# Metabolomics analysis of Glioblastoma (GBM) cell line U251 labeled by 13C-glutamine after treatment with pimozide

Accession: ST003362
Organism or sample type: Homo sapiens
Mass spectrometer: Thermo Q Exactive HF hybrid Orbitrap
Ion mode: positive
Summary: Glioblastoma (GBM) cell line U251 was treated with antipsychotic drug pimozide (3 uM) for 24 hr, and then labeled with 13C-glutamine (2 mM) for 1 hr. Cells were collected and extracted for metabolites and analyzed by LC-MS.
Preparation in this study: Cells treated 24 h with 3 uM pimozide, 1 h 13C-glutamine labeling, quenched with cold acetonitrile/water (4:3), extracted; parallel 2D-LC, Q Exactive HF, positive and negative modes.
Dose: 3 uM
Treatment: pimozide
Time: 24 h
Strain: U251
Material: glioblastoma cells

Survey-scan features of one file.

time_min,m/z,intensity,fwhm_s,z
6.36,398.237,2.3e5,4,-
6.36,476.393,2.2e5,3,-
6.36,284.127,2.2e5,2,-
6.36,284.100,1.9e5,2,-
6.36,120.090,4.4e5,2,-
6.36,165.065,3.8e5,3,-
6.37,119.083,3.2e5,2,-
6.37,452.248,3.4e5,2,1
6.37,233.149,3.3e5,2,-
6.37,454.263,3.0e5,3,1
6.37,392.227,2.3e5,4,-
6.37,262.050,2.2e5,2,-
6.37,396.221,2.1e5,3,-
6.37,635.139,2.0e5,10,-
6.37,271.074,2.0e5,4,-
6.37,408.222,2.0e5,2,-
6.37,381.224,1.9e5,1,-
6.37,365.227,1.9e5,2,-
6.37,349.116,1.6e5,1,-
6.37,390.211,1.6e5,1,-
6.37,421.254,1.6e5,1,-
6.37,526.285,1.5e5,2,-
6.37,466.264,1.5e5,3,-
6.37,366.211,5.0e5,3,-
6.37,378.211,4.7e5,2,1
6.37,440.248,4.2e5,2,-
6.37,424.253,3.1e5,2,-
6.37,514.284,2.8e5,2,-
6.37,348.200,2.3e5,3,-
6.37,162.050,2.3e5,2,-
6.37,362.216,2.2e5,3,-
6.37,436.253,2.0e5,3,-
6.37,393.224,1.9e5,2,-
6.37,205.118,1.9e5,2,-
6.37,510.289,1.9e5,2,-
6.37,498.290,1.8e5,1,-
6.37,480.279,1.7e5,1,-
6.37,439.265,1.7e5,2,-
6.37,406.242,1.5e5,1,-
6.37,339.175,1.5e5,2,-
6.37,482.258,1.5e5,1,-
6.38,294.154,2.5e5,4,-
6.38,377.227,1.6e5,2,-
6.38,61.028,1.1e6,7,-
6.38,235.165,4.2e5,3,-
6.38,140.068,3.8e5,3,-
6.38,156.042,1.6e5,3,-
6.38,222.097,4.5e5,4,-
6.38,455.187,1.5e5,2,-
6.38,203.139,3.9e5,3,-
6.39,186.076,3.3e5,3,-
6.39,204.086,9.4e5,3,1
6.40,114.055,2.1e5,3,-
6.40,158.092,2.1e5,2,-
6.40,160.097,1.7e5,3,-
6.40,342.176,2.0e5,2,-
6.41,337.160,5.3e5,2,-
6.41,150.077,2.2e5,1,-
6.42,199.064,2.9e5,2,-
6.42,117.068,9.4e5,3,-
6.42,260.053,3.3e5,2,-
6.42,76.076,2.2e5,2,-
6.42,73.075,2.0e5,2,-
6.42,90.091,3.2e5,3,-
6.43,118.077,1.1e6,3,-
6.43,376.196,3.6e5,3,-
6.43,244.079,2.1e5,2,-
6.43,450.232,3.8e5,2,-
6.43,160.034,2.4e5,2,-
6.43,562.408,2.3e5,1,-
6.43,194.048,8.0e5,9,-
6.43,138.052,7.7e5,2,-
6.43,122.085,7.1e5,3,-
6.43,174.123,6.6e5,2,-
6.43,422.237,4.3e5,3,-
6.43,179.140,3.1e5,3,-
6.43,434.237,2.2e5,2,-
6.43,120.102,1.2e6,8,-
6.43,154.026,7.6e5,2,-
6.43,364.195,4.1e5,4,-
6.43,180.105,3.1e5,23,-
6.43,203.223,2.7e5,3,-
6.43,512.269,2.1e5,2,-
6.43,508.274,1.9e5,2,-
6.44,123.091,6.6e5,3,-
6.44,438.233,5.4e5,3,-
6.44,146.165,4.9e5,3,-
6.44,143.069,4.4e5,2,-
6.44,159.043,3.7e5,2,-
6.44,256.081,3.3e5,3,-
6.44,369.212,2.8e5,1,-
6.44,455.253,2.7e5,1,-
6.44,443.249,2.7e5,2,-
6.44,478.263,2.6e5,2,-
6.44,496.274,2.6e5,2,-
6.44,241.167,7.5e5,3,-
6.44,164.128,3.7e5,2,-
6.44,111.360,1.6e5,1,-
6.45,156.102,1.8e5,4,-
6.45,114.091,1.1e6,2,-
6.45,335.144,2.0e5,2,-
6.45,305.134,1.8e5,2,-
6.45,334.185,1.7e5,2,-
6.45,141.091,1.5e5,1,-
6.45,282.279,2.6e5,3,-
6.46,95.085,1.7e5,3,-
6.47,332.561,1.5e5,6,-
6.47,220.081,1.0e6,3,-
6.47,190.071,6.8e5,3,-
6.47,130.050,6.7e5,3,-
6.47,122.080,2.1e5,3,-
6.47,312.099,2.0e5,4,-
6.48,261.144,6.9e5,7,1
6.48,309.591,5.4e5,4,2
6.48,307.082,3.4e5,4,2
6.48,144.102,2.5e5,9,-
6.48,151.097,1.6e5,2,-
6.48,74.071,2.5e5,2,-
6.48,716.066,1.6e5,1,-
6.48,172.119,2.3e5,2,-
6.49,69.045,7.9e5,2,-
6.49,183.086,2.6e5,3,-
6.50,61.028,9.8e5,9,-
6.50,255.097,7.8e5,2,1
6.50,716.068,1.6e5,1,-
6.51,258.108,1.7e5,2,1
6.51,141.066,2.5e5,3,-
6.52,60.057,5.3e5,6,-
6.52,74.060,3.0e5,3,-
6.55,338.049,7.9e5,8,-
6.55,340.046,6.2e5,9,-
6.55,444.056,3.7e5,9,1
6.55,716.068,1.8e5,4,-
6.56,712.066,2.8e5,8,-
6.56,714.065,2.7e5,8,-
6.56,446.053,4.3e5,9,-
6.56,336.052,4.0e5,8,-
6.56,448.050,2.7e5,8,-
6.56,342.043,2.7e5,7,-
6.56,177.043,2.4e5,8,-
6.56,179.040,2.3e5,7,-
6.56,721.053,2.3e5,8,-
6.56,497.059,2.0e5,9,-
6.56,391.053,1.8e5,8,-
6.56,552.060,1.7e5,7,-
6.56,719.055,6.7e5,10,-
6.56,707.072,3.9e5,9,-
6.56,161.092,3.1e5,2,-
6.56,122.081,2.3e5,3,-
6.56,285.046,1.9e5,8,-
6.56,658.065,1.9e5,8,-
6.57,246.090,1.1e6,2,1
6.57,228.099,8.6e5,3,1
6.57,142.050,4.7e5,2,1
6.57,207.079,1.8e5,2,-
6.57,262.128,5.4e5,3,1
6.57,124.039,2.1e5,2,-
6.57,280.128,1.8e5,3,-
6.57,501.054,1.8e5,9,-
6.57,152.070,1.7e5,3,-
6.57,134.045,2.5e5,2,-
6.57,158.044,2.1e5,2,-
6.57,272.134,1.9e5,2,-
6.57,393.050,1.7e5,9,-
6.58,176.055,9.5e5,2,-
6.58,145.097,2.8e5,1,-
6.58,660.061,1.9e5,8,-
6.58,216.097,8.1e5,1,1
6.58,499.057,2.6e5,9,-
6.58,198.123,1.8e5,2,-
6.58,155.072,5.4e5,1,2
6.58,102.055,2.0e5,1,-
6.58,116.081,4.4e5,1,-
6.60,190.823,6.5e5,2,-
6.60,136.940,5.9e5,2,-
6.60,594.917,2.9e5,2,-
6.60,124.922,2.2e5,2,-
6.60,338.687,9.9e5,2,-
6.60,140.082,6.2e5,2,-
6.60,340.684,3.8e5,2,-
6.60,817.710,3.5e5,2,-
6.60,593.918,2.8e5,2,-
6.60,266.752,2.5e5,2,-
6.60,91.966,2.2e5,3,-
6.60,592.920,2.2e5,2,-
6.60,408.625,2.2e5,2,-
6.60,139.098,1.8e5,2,-
6.60,246.784,1.6e5,2,-
6.60,163.098,1.6e5,2,-
6.60,616.843,1.5e5,1,-
6.61,750.926,1.1e6,2,1
6.61,264.755,9.4e5,2,-
6.61,779.845,8.8e5,2,-
6.61,796.780,8.3e5,2,-
6.61,334.692,7.5e5,2,-
6.61,798.777,7.3e5,2,-
6.61,794.783,6.8e5,2,-
6.61,771.856,6.7e5,2,-
6.61,800.774,4.8e5,2,-
6.61,781.842,4.4e5,2,-
